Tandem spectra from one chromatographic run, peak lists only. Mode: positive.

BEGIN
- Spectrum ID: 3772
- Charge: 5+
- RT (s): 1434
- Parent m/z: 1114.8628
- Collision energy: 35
m/z	INTENSITY
1081.209	50
1278.949	69
1327.803	67
1330.707	47
1331.672	66
1348.499	48
1352.177	98
1352.887	100
1356.339	59
1368.757	64
END

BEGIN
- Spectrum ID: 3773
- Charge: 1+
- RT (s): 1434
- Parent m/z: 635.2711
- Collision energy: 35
m/z	INTENSITY
472.229	8
473.211	9
474.236	8
500.142	5
590.283	13
591.299	33
608.352	12
609.335	25
618.263	29
619.202	100
END

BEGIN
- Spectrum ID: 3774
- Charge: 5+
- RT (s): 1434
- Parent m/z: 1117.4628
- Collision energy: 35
m/z	INTENSITY
1084.319	28
1105.307	25
1279.164	23
1331.631	31
1334.545	22
1335.714	26
1356.453	100
1360.299	26
1369.077	34
1372.586	40
END

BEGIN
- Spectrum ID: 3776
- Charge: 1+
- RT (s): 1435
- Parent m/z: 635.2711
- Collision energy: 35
m/z	INTENSITY
454.216	5
472.243	10
589.228	22
590.280	7
607.192	18
608.170	5
617.156	100
618.294	19
END

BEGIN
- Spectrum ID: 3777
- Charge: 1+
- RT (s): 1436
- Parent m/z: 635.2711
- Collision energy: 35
m/z	INTENSITY
454.252	9
470.107	7
472.247	20
498.179	9
589.260	36
590.315	15
607.207	38
608.208	13
617.202	100
618.223	38
END

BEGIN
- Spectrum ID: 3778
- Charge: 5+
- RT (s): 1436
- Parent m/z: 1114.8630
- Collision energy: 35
m/z	INTENSITY
1081.102	55
1278.989	41
1330.830	27
1331.855	29
1347.981	31
1351.765	29
1352.629	100
1356.361	48
1365.010	36
1368.630	60
END

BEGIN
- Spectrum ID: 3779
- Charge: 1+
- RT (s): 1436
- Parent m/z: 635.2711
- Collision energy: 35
m/z	INTENSITY
472.287	8
473.203	12
474.325	12
590.239	12
591.367	43
608.106	21
609.166	30
617.761	13
618.541	41
619.254	100
END

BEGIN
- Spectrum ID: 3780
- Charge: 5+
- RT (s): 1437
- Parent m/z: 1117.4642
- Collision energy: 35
m/z	INTENSITY
1084.253	32
1105.217	34
1331.535	46
1334.816	27
1335.918	33
1355.793	32
1356.472	100
1360.633	38
1368.828	33
1372.383	32
END

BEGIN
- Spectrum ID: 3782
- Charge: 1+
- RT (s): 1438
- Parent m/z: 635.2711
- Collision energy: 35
m/z	INTENSITY
454.179	6
472.323	7
480.219	4
498.156	4
589.213	20
590.351	8
607.206	18
608.181	6
617.234	100
618.204	17
END

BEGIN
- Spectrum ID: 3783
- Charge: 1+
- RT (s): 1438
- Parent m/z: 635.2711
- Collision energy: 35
m/z	INTENSITY
454.198	9
470.209	5
472.162	21
498.182	8
589.262	34
590.305	8
607.206	34
608.244	6
617.241	100
618.195	18
END

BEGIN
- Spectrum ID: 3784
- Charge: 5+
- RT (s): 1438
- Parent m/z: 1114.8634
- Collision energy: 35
m/z	INTENSITY
1081.327	54
1278.798	32
1327.738	55
1331.719	47
1351.782	40
1352.710	100
1356.637	49
1364.269	35
1365.132	44
1368.652	54
END

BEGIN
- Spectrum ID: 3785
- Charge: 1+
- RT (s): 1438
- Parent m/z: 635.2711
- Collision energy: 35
m/z	INTENSITY
455.232	8
472.234	10
473.193	17
474.230	10
590.282	27
591.359	34
608.191	26
609.167	27
618.175	74
619.229	100
END

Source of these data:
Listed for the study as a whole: Physcomitrium patens, blank sample
Mass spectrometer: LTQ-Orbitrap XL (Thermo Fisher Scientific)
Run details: strain: Gransden; organism: Physcomitrium patens; treatment: control; tissue: gametophore
Data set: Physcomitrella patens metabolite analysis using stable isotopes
